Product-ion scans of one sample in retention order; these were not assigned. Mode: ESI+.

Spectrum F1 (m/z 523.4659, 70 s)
msms = [(151.0530,71),(204.9276,18),(207.1104,8),(243.1545,68),(256.1121,5),(269.1776,18),(299.1673,30),(299.7560,38),(299.9323,61),(314.1780,100),(450.9889,17),(461.9591,22),(504.3348,43)]

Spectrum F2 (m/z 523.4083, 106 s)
msms = [(207.0533,16),(242.0833,12),(256.1467,24),(282.1153,25),(299.0651,100),(299.2598,13),(315.9230,6),(452.8658,18),(494.1160,35),(504.4905,29),(506.3344,37),(507.1517,9)]

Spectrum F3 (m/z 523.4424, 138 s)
msms = [(148.9908,29),(225.0180,12),(226.7711,21),(244.0125,5),(254.1420,10),(280.1778,90),(298.9902,59),(352.0532,76),(367.7717,40),(395.7719,100),(413.7402,46),(430.8661,28),(493.4719,67),(504.3016,18),(505.0450,25),(507.0105,24)]

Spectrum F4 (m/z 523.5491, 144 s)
msms = [(268.0531,46),(280.2078,19),(282.0518,18),(288.9590,39),(300.0847,100),(313.9590,48),(339.2089,54),(360.0529,39),(444.7928,4),(452.8608,9),(504.9590,40),(505.9904,33)]

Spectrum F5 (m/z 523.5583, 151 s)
msms = [(151.0844,74),(197.8968,100),(299.9907,29),(314.0185,9),(460.2097,45),(465.7410,42),(479.7303,5),(504.2406,74),(505.4594,96)]

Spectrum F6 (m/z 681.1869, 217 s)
msms = [(216.8969,31),(333.9283,36),(351.2090,26),(351.8980,100),(393.8469,37),(405.0217,36),(513.0996,33),(518.0529,29),(518.9590,25),(524.8841,27),(560.0208,23),(591.0216,42),(634.3032,29),(644.9905,31),(646.4282,47),(662.0093,75),(663.0532,26),(663.9308,32)]

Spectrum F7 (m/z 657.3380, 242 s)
msms = [(226.9596,7),(415.7093,9),(486.9348,13),(494.0555,11),(497.1182,11),(500.8665,8),(502.8820,19),(503.9834,10),(535.9656,10),(546.8971,9),(613.2346,14),(621.0287,29),(622.1603,12),(637.6191,11),(638.0895,14),(639.1508,100),(640.1483,40),(641.1722,10)]

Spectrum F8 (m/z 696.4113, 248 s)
msms = [(275.8655,42),(424.0216,50),(444.8971,33),(501.8346,35),(504.1181,45),(519.9952,30),(526.9492,70),(528.8972,47),(545.0541,100),(551.0842,29),(577.9286,31),(580.2097,46),(587.7729,47),(613.9595,40),(626.7409,44),(630.1168,30),(676.9658,45),(677.9998,35)]

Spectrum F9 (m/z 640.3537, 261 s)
msms = [(330.9115,39),(348.9906,16),(352.9741,23),(377.9135,31),(384.7718,16),(460.9879,95),(461.9039,51),(502.9798,58),(504.9616,31),(516.0831,18),(569.4623,19),(621.0908,55),(622.1960,100),(623.0864,53),(623.9982,32),(624.1827,23),(625.0937,76),(626.1259,40)]

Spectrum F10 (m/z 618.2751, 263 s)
msms = [(311.9902,4),(452.8722,10),(453.9118,7),(459.9551,6),(478.8969,5),(480.9743,100),(481.9568,31),(482.9693,4),(485.9707,9),(487.9596,91),(488.8900,14),(490.9906,5),(573.7424,11),(583.2213,10),(599.1714,4),(602.0601,5)]

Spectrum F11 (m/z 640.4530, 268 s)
msms = [(352.9416,21),(414.8973,17),(460.9265,67),(461.9983,19),(467.9160,35),(486.9134,22),(487.9530,62),(498.0186,19),(501.9655,39),(503.0091,56),(516.0901,23),(518.9718,17),(621.0599,61),(622.1649,99),(623.0487,100),(623.2145,31),(624.1903,19),(625.0315,39)]

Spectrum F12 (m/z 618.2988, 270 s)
msms = [(296.9111,9),(297.9474,12),(314.9608,5),(356.9682,27),(357.9988,8),(481.0029,100),(481.9787,20),(482.8615,7),(487.9314,46),(488.9564,10)]

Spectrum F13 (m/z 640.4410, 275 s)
msms = [(363.9245,4),(459.8978,12),(461.1071,5),(485.9335,29),(486.9747,16),(488.0163,21),(488.8343,8),(502.9191,10),(519.0193,8),(550.8219,6),(576.2303,4),(597.2993,8),(606.1453,5),(621.0568,26),(622.0889,18),(623.0996,100),(624.0060,29),(624.1530,5)]

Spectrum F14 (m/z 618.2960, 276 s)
msms = [(200.8402,19),(296.8481,23),(314.9022,16),(357.0197,18),(454.9256,37),(461.9157,22),(465.9284,12),(466.9167,13),(480.9781,100),(481.9045,31),(487.9517,68),(489.0815,20),(496.9850,22),(513.9913,12),(515.0200,17),(600.1154,15),(600.9456,14),(601.9284,15)]

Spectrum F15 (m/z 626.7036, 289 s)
msms = [(313.9226,88),(324.8656,43),(351.8366,39),(367.9282,45),(448.0844,54),(461.9120,70),(463.1749,62),(471.9630,57),(488.9919,37),(499.8033,37),(500.8967,46),(545.9435,50),(580.6160,35),(607.1432,57),(608.0029,63),(608.8651,41),(609.2141,100),(609.8966,67)]

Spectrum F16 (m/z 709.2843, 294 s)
msms = [(367.1082,47),(368.9907,50),(371.6781,52),(415.8345,44),(480.8669,48),(490.0219,49),(492.9534,53),(525.9493,48),(546.0541,50),(590.1154,41),(593.8972,51),(664.1080,60),(673.0800,44),(679.0797,41),(690.1471,100),(691.0930,69),(692.1619,76),(693.1781,56)]

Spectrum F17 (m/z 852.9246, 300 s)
msms = [(380.1729,6),(398.1483,32),(399.1533,10),(706.3845,100),(706.6492,7),(707.4076,88),(708.3751,21),(709.3434,6)]

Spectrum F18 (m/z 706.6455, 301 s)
msms = [(380.1119,9),(398.1423,52),(399.1666,19),(400.1863,5),(560.2928,100),(561.2303,45),(562.3519,8),(675.1814,6),(688.1489,7),(689.1462,5)]

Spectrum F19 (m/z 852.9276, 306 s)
msms = [(398.1445,56),(495.9905,11),(559.0862,16),(560.4616,18),(673.0543,12),(706.3313,81),(707.3224,100),(708.2620,28),(714.2083,38),(715.1404,16),(725.0657,12),(801.1159,13),(814.8967,12),(815.1415,17),(832.9716,13),(834.0305,18),(835.3544,17),(836.1932,14)]

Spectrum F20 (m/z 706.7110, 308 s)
msms = [(341.1467,19),(364.9620,22),(380.1666,23),(393.8568,18),(398.0543,42),(399.1445,28),(433.9470,21),(465.9907,18),(507.8557,16),(560.2719,100),(561.2656,53),(572.0185,17),(595.8656,23),(638.9809,20),(652.0809,34),(688.1709,47),(688.5018,16),(690.0907,23)]

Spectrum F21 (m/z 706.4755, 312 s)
msms = [(247.9281,23),(371.8975,20),(475.0091,35),(523.9905,18),(560.2338,100),(570.0532,21),(570.5543,28),(573.0220,24),(615.9742,20),(617.1156,19),(619.1178,21),(669.1486,24),(673.1157,37),(686.9409,30),(688.1122,47),(688.3557,41),(689.2031,24),(690.0309,53)]

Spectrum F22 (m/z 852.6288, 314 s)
msms = [(402.8972,27),(520.9285,32),(522.0632,100),(584.1536,28),(656.3346,30),(680.9910,29),(706.4080,69),(707.3884,52),(732.1342,31),(762.1482,49),(763.3368,34),(799.1190,31),(820.3492,34),(833.1166,84),(833.3356,69),(834.0704,49),(834.3141,73),(836.1915,55)]

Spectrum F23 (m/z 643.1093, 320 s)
msms = [(200.8900,8),(258.9456,4),(313.3357,6),(313.9395,4),(324.8588,8),(337.9853,17),(362.9265,5),(460.9147,6),(462.0198,100),(463.0398,27),(487.9709,27),(490.9065,5),(503.9888,6),(526.0229,5),(623.0408,7),(624.1543,8),(625.0748,37),(626.0797,16)]

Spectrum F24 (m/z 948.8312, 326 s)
msms = [(514.0218,20),(516.1266,28),(517.1088,20),(542.0964,12),(560.0734,100),(561.0581,42),(577.0807,25),(673.2390,21),(740.2144,42),(741.2908,16),(744.1151,12),(902.3458,62),(903.3119,23),(912.2292,11),(920.3857,16),(930.3312,82),(931.3447,36),(932.3825,12)]

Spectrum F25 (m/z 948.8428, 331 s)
msms = [(274.8992,37),(410.9591,51),(514.0948,43),(528.8766,35),(559.3165,41),(560.0853,91),(561.0416,82),(684.3342,49),(714.0573,38),(729.2555,53),(740.1599,63),(741.1851,45),(902.3570,100),(925.0212,47),(929.1490,44),(930.3083,97),(931.3250,80),(932.2155,39)]

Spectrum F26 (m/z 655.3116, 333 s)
msms = [(325.0203,33),(367.8342,40),(450.9911,39),(486.9958,68),(487.9994,44),(492.1451,31),(517.9613,88),(518.8995,62),(553.7406,41),(564.9612,48),(566.8655,33),(610.2349,48),(621.9436,41),(622.1845,40),(623.1700,100),(636.1664,69),(638.1052,45),(653.3655,50)]

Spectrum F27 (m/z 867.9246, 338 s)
msms = [(298.0490,7),(334.9475,8),(358.8997,10),(370.9610,8),(377.0147,11),(395.1275,11),(413.0979,21),(415.1158,8),(556.9287,9),(628.9890,9),(693.8513,9),(729.9914,9),(831.0343,15),(849.4533,100),(849.9990,9),(850.2707,24),(850.4893,9),(851.3076,28)]

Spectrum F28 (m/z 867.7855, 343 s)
msms = [(257.9282,36),(377.1117,36),(412.9443,45),(415.0832,39),(485.9592,37),(651.0427,37),(669.9595,44),(675.1658,61),(701.3058,47),(725.1782,47),(760.1206,70),(819.0051,42),(821.9105,40),(831.3373,48),(841.1470,37),(848.3065,89),(849.2976,100),(850.1939,54)]

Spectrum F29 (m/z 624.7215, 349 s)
msms = [(324.9100,29),(325.8405,4),(461.9903,100),(463.0479,16),(485.9719,5),(487.9177,11),(587.0413,6),(605.1202,20),(606.0781,6),(607.1520,4)]

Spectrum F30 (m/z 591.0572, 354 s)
msms = [(305.0226,39),(307.0306,38),(308.0219,28),(311.8656,28),(315.0220,100),(336.8030,32),(343.9279,38),(399.0268,45),(432.9595,24),(461.7409,28),(471.9279,25),(482.7845,31),(543.2103,34),(556.5533,39),(571.1780,53),(571.7715,33),(572.0650,42),(574.1124,90)]

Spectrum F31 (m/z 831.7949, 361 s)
msms = [(377.1469,60),(398.2245,85),(499.9579,67),(500.9487,53),(520.0173,88),(621.1970,90),(642.9911,65),(646.0531,50),(659.8660,61),(678.0868,65),(739.1475,51),(769.9846,64),(794.7417,88),(796.3289,100),(799.2448,59),(801.2234,63),(813.1225,81),(814.1560,69)]

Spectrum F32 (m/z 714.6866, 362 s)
msms = [(266.8026,19),(348.6777,17),(384.9251,100),(437.8892,17),(438.8653,31),(555.9812,20),(556.9611,86),(558.0132,54),(558.9869,20),(578.1555,20),(579.1451,19),(592.1863,16),(620.6785,19),(672.1201,20),(672.5551,19),(678.2394,21),(696.1672,58),(697.0519,18)]

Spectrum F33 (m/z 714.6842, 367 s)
msms = [(333.9594,68),(335.8967,41),(372.0220,44),(409.1796,48),(448.9594,58),(477.9915,51),(543.0301,52),(544.8969,57),(554.1782,44),(558.0737,44),(560.9282,100),(621.2048,50),(622.0847,59),(641.3033,42),(670.3030,47),(677.0450,70),(695.0848,42),(695.4920,62)]

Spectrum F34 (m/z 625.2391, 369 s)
msms = [(200.9319,8),(292.8976,5),(298.9328,4),(306.9479,12),(324.9537,52),(325.9557,12),(337.9121,6),(350.1799,4),(350.8920,26),(351.8531,11),(461.9914,100),(462.9422,21),(463.0936,6),(487.9819,76),(488.9323,22),(489.9746,5)]

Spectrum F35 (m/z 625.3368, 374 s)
msms = [(181.0336,16),(293.9281,24),(311.9991,16),(324.9036,63),(350.8906,23),(353.8815,14),(368.7718,21),(431.8318,27),(443.7093,20),(452.9707,27),(461.9228,96),(462.9944,26),(463.9947,14),(487.9566,100),(489.0330,16),(510.9594,20),(537.1171,17),(558.9280,22)]

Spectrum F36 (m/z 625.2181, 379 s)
msms = [(232.8030,34),(292.8660,22),(307.8954,30),(324.9182,56),(350.9032,56),(398.0843,23),(423.9590,17),(461.9147,46),(463.0336,27),(463.9332,32),(487.9979,100),(489.0145,40),(489.9109,19),(515.6882,21),(534.0223,22),(582.9701,35),(587.8969,20),(592.1780,20)]

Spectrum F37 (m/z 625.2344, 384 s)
msms = [(319.1806,62),(320.8969,68),(347.9280,32),(350.8264,100),(381.9617,35),(397.9314,38),(432.1158,35),(459.5531,34),(462.1443,49),(464.9909,37),(467.0844,38),(487.9758,62),(489.0507,33),(490.5217,32),(506.0846,45),(506.2776,32),(582.0189,94),(608.1626,69)]

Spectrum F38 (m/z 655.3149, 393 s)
msms = [(310.8967,14),(397.8969,14),(500.8665,14),(522.0845,13),(525.1077,18),(565.2139,16),(578.1198,28),(582.1367,21),(583.0558,23),(583.2371,13),(596.1996,100),(597.1913,71),(611.2007,15),(621.1155,15),(636.6782,34),(637.0908,55),(638.2537,15),(639.0974,19)]

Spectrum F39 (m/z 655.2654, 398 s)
msms = [(287.0843,37),(368.0498,67),(368.9281,44),(408.0537,31),(464.9335,39),(476.7726,68),(487.1468,32),(491.9200,32),(504.9280,52),(524.2417,68),(530.9008,41),(596.1747,100),(596.5892,49),(597.2047,43),(621.2477,34),(628.9548,39),(637.2000,61),(638.3355,37)]

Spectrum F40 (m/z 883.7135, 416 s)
msms = [(273.1155,6),(313.0382,11),(333.0170,12),(411.0664,27),(412.0501,15),(429.0825,100),(429.9963,10),(591.1752,37),(591.3007,8),(592.2008,8),(693.1780,7),(737.0717,8),(737.3118,7),(738.2576,7),(835.0848,16),(865.1165,7),(867.2078,9),(867.5036,6)]

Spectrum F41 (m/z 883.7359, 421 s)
msms = [(365.0938,10),(393.0886,17),(410.9951,10),(429.0411,100),(430.0910,12),(591.2242,26),(638.2454,10),(652.0980,11),(720.1906,10),(737.3709,15),(748.0905,11),(779.3036,10),(792.1199,18),(834.2784,13),(848.1324,14),(864.2872,20),(865.3426,19),(866.2563,21)]

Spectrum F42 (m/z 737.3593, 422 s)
msms = [(411.0628,47),(429.1131,93),(430.1085,57),(492.0845,13),(557.0844,14),(591.2860,100),(592.1653,49),(628.0842,14),(636.5529,17),(674.2753,25),(689.8986,17),(691.1159,24),(702.2097,13),(702.9905,17),(709.4945,16),(719.1868,23),(720.2475,38),(728.2719,26)]

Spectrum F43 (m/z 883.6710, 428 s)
msms = [(428.0442,56),(429.1324,100),(591.2683,47),(596.1482,44),(639.0877,37),(702.7728,44),(707.1472,40),(730.9913,66),(731.5861,63),(738.1531,48),(768.4650,52),(820.1760,42),(824.6780,59),(837.1451,55),(864.2732,58),(864.8657,39),(866.9813,40),(873.7408,40)]

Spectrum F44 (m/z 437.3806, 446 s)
msms = [(125.0521,21),(162.0110,5),(185.0177,10),(302.8728,100),(304.0205,32),(418.0219,74)]

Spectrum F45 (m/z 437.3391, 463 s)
msms = [(183.0525,7),(227.0219,5),(302.9587,100),(303.9749,23),(341.0013,26),(406.9424,13)]

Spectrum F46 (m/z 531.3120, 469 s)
msms = [(198.8654,36),(228.9913,28),(234.9580,29),(235.2186,19),(236.9911,20),(242.9084,57),(244.8026,27),(246.8970,28),(258.9907,38),(263.8650,23),(306.9382,63),(316.1152,24),(396.9272,82),(410.8062,38),(411.9335,100),(469.0735,33),(498.0529,19),(516.1501,44)]

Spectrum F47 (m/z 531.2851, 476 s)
msms = [(217.9268,13),(234.9905,30),(306.8970,83),(325.0843,64),(388.3966,55),(396.8642,16),(397.0863,67),(398.9468,65),(404.0213,28),(410.9362,53),(412.0519,19),(416.1196,17),(465.1494,100),(485.2708,25),(486.0843,72),(495.9341,32),(512.1116,28),(514.3347,50)]

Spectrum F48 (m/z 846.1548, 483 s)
msms = [(589.4280,58),(594.1465,54),(609.9592,51),(640.1157,81),(646.2407,52),(654.9943,55),(725.2717,72),(742.1786,51),(750.8384,47),(772.8976,51),(777.6799,78),(785.3391,53),(788.2407,49),(801.2860,74),(803.3658,100),(808.3898,57),(808.9658,68),(827.9911,53)]

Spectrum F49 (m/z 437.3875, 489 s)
msms = [(200.9593,5),(228.8031,10),(230.9622,5),(302.9365,100),(303.9770,24),(356.8348,6),(376.9283,11),(404.8398,9)]

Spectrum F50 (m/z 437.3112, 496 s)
msms = [(302.8839,100),(359.2405,17),(376.1155,33),(401.8969,45),(402.7407,16),(417.8964,15)]

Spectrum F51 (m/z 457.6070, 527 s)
msms = [(223.2405,10),(356.0844,13),(364.2713,5),(380.1382,26),(381.1284,12),(398.1960,100),(399.0884,43),(421.0851,5)]

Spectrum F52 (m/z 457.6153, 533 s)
msms = [(185.9281,49),(380.1712,38),(398.0061,100),(416.9907,57),(423.8916,5),(439.0214,10),(439.2754,24),(456.0233,12)]

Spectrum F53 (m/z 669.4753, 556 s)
msms = [(242.9108,48),(271.1392,44),(344.9641,21),(365.9905,40),(375.1470,26),(390.9953,33),(412.2094,22),(419.0231,100),(424.9698,60),(426.2088,25),(523.8048,21),(524.6466,37),(529.1467,26),(533.3934,26),(559.2410,28),(650.1790,39),(652.1850,38),(652.3729,39)]

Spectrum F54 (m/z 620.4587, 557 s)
msms = [(264.9347,8),(274.9852,8),(277.0174,14),(277.9921,6),(320.9416,7),(322.1082,7),(380.7720,8),(382.1785,6),(441.9597,8),(491.0265,17),(491.1619,7),(505.1786,6),(545.8970,11),(578.1468,6),(602.5547,9),(602.9927,13),(603.2423,100),(604.2844,42)]

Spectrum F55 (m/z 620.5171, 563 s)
msms = [(183.1156,34),(298.1586,25),(303.1465,37),(321.0808,100),(337.1057,49),(366.6815,25),(392.9902,24),(499.1781,33),(506.3656,38),(555.8976,37),(576.2720,27),(578.1781,40),(594.3347,24),(602.1151,22),(602.8998,22),(603.2295,48),(604.1724,73),(604.4264,20)]

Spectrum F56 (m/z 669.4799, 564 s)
msms = [(298.2094,52),(314.9907,27),(330.8657,28),(413.8997,33),(425.0462,61),(426.1021,44),(435.0223,29),(463.0138,30),(535.7723,28),(546.0219,44),(557.1172,29),(559.2718,65),(597.2573,100),(620.9224,59),(626.4591,55),(635.1789,71),(651.2864,45),(659.1774,31)]

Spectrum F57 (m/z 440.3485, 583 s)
msms = [(283.1137,21),(300.1452,7),(340.1539,100),(341.1395,22)]

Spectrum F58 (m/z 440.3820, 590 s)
msms = [(138.1769,14),(182.9902,24),(283.0106,40),(300.0442,6),(315.1766,4),(317.0521,8),(334.0244,20),(340.1091,94),(341.0948,100),(381.2094,11)]

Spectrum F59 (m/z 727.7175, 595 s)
msms = [(242.9370,5),(270.9990,15),(286.9680,16),(303.0426,9),(374.9606,18),(418.9313,5),(434.9016,6),(463.0256,35),(464.0724,12),(479.0602,19),(481.0741,5),(507.0177,5),(601.1754,32),(602.1973,11),(641.2509,100),(642.2657,41),(643.2150,11),(708.2986,5)]

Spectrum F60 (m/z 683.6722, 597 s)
msms = [(242.9724,16),(258.9962,6),(271.0006,17),(286.9674,12),(315.0511,9),(330.9974,14),(358.9390,9),(375.0443,7),(402.9370,5),(419.0384,37),(420.0422,5),(434.9785,9),(463.1092,11),(557.1389,37),(597.1979,100),(598.1842,25),(599.2026,14),(611.2084,13)]

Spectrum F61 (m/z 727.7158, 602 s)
msms = [(329.6779,19),(346.9789,18),(359.0219,19),(374.9883,24),(380.0222,19),(382.2096,16),(390.9391,26),(421.0528,19),(444.9011,40),(463.0707,34),(478.9591,17),(590.0554,18),(601.1158,67),(602.1677,42),(641.2427,100),(643.2186,24),(645.2426,29),(680.4594,15)]

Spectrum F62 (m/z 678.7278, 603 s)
msms = [(220.9904,13),(358.9907,9),(366.9903,9),(397.1153,9),(412.0220,8),(510.3900,10),(514.8972,7),(534.1470,11),(536.1174,7),(550.0531,16),(594.8669,8),(597.1154,9),(604.4597,7),(634.1796,8),(660.2978,7),(661.0037,32),(661.3489,100),(662.4025,34)]

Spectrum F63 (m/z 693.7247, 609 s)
msms = [(309.9803,38),(335.9860,54),(402.7559,35),(403.1203,24),(407.6840,30),(409.9917,100),(429.9978,40),(459.0845,24),(490.1154,32),(491.1159,24),(542.5217,30),(551.4033,26),(552.3938,56),(553.1809,31),(657.2739,28),(661.4307,25),(666.1159,29),(673.8502,36)]

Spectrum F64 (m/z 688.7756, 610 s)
msms = [(347.7412,56),(352.9285,57),(394.0528,43),(476.2093,58),(503.0247,56),(503.2331,61),(518.3347,51),(549.3052,67),(549.4602,49),(607.2460,100),(646.0530,42),(648.1299,71),(652.0060,75),(652.2492,51),(658.3033,49),(668.6494,82),(669.1573,44),(673.3654,42)]

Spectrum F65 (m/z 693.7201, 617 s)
msms = [(307.8893,33),(320.0470,25),(335.9865,25),(348.9404,22),(392.0527,19),(410.0417,63),(414.6836,19),(430.1302,29),(431.0178,20),(551.4458,21),(609.9617,29),(611.0007,26),(655.9603,26),(674.9937,28),(675.3023,44),(675.9404,22),(676.2004,100),(677.3217,22)]

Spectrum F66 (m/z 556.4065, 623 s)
msms = [(176.9538,5),(209.9595,5),(257.1204,8),(264.8837,4),(300.7730,5),(340.1320,44),(341.2024,7),(353.1468,7),(510.2032,7),(520.5721,5),(537.7720,5),(538.5558,6),(539.2536,100),(540.1143,20),(540.3621,7)]

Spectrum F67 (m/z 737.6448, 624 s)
msms = [(276.0596,31),(377.1155,29),(395.0842,22),(465.9740,27),(540.4613,31),(559.3742,19),(569.0729,22),(615.1780,34),(618.2094,22),(649.1785,23),(654.9901,34),(675.8032,28),(677.9604,22),(690.3394,28),(712.5840,19),(719.3416,100),(720.2036,37),(721.2664,20)]

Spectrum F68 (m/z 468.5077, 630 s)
msms = [(311.1604,27),(312.1438,5),(328.1488,7),(368.2058,100),(369.1803,27)]

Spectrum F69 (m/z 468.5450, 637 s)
msms = [(311.0933,14),(328.1341,10),(368.2113,100),(369.1561,34),(394.1675,4)]

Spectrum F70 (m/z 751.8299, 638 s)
msms = [(282.8461,5),(417.9689,5),(449.8041,5),(459.0219,8),(470.1167,9),(549.2111,5),(569.2131,100),(570.1836,31),(571.2080,13),(607.4868,5),(648.3350,5),(668.9553,8),(688.3804,6),(689.9602,6),(707.6177,6),(708.5532,5),(708.9071,5),(748.8681,6)]

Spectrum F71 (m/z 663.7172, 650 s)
msms = [(308.1516,30),(385.0218,21),(468.0215,15),(490.1210,19),(495.0097,32),(496.1963,52),(509.7727,23),(517.2100,16),(523.3293,49),(524.4237,19),(550.2718,20),(551.1285,67),(580.3405,40),(582.0424,49),(607.3701,100),(621.9522,20),(623.3867,26),(647.4280,17)]

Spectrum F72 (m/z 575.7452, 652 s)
msms = [(165.0218,27),(285.9592,100),(304.9910,26),(313.2721,75),(316.8033,44),(323.9599,54),(331.8968,27),(350.7718,38),(359.0534,63),(365.9909,63),(373.0286,32),(393.0905,60),(433.1163,30),(492.5542,76),(542.3381,37),(543.0004,28),(556.6003,42),(559.1860,38)]

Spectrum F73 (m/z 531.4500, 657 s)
msms = [(203.1474,7),(219.7719,19),(238.9806,13),(240.0530,13),(259.0204,6),(283.0218,12),(307.1145,7),(363.9281,10),(411.0982,100),(411.9987,16),(427.2391,7),(444.2713,14),(448.9904,16),(450.0529,22),(451.1485,23),(452.1152,11),(474.7090,7),(495.1178,20)]

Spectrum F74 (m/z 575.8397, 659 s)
msms = [(223.0840,30),(233.0841,34),(265.0529,31),(298.1469,69),(393.0531,90),(424.9902,36),(455.1524,100),(463.1780,26),(494.3030,61),(512.1157,55),(528.1780,27),(530.4913,39),(548.7131,28),(556.1473,29),(556.3693,78),(556.6573,40),(559.2064,26),(560.1515,31)]

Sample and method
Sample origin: Fungi
Acquired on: amaZon X
Preparation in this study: Crude extracts of fungal strains in pure culture analysed by UPLC-ESI-MS/MS on an amaZon X ion trap.
Sample: method: UPLC-ESI-MS/MS, amaZon X; setting: root endosphere isolate; material: crude extract of pure fungal culture
Title: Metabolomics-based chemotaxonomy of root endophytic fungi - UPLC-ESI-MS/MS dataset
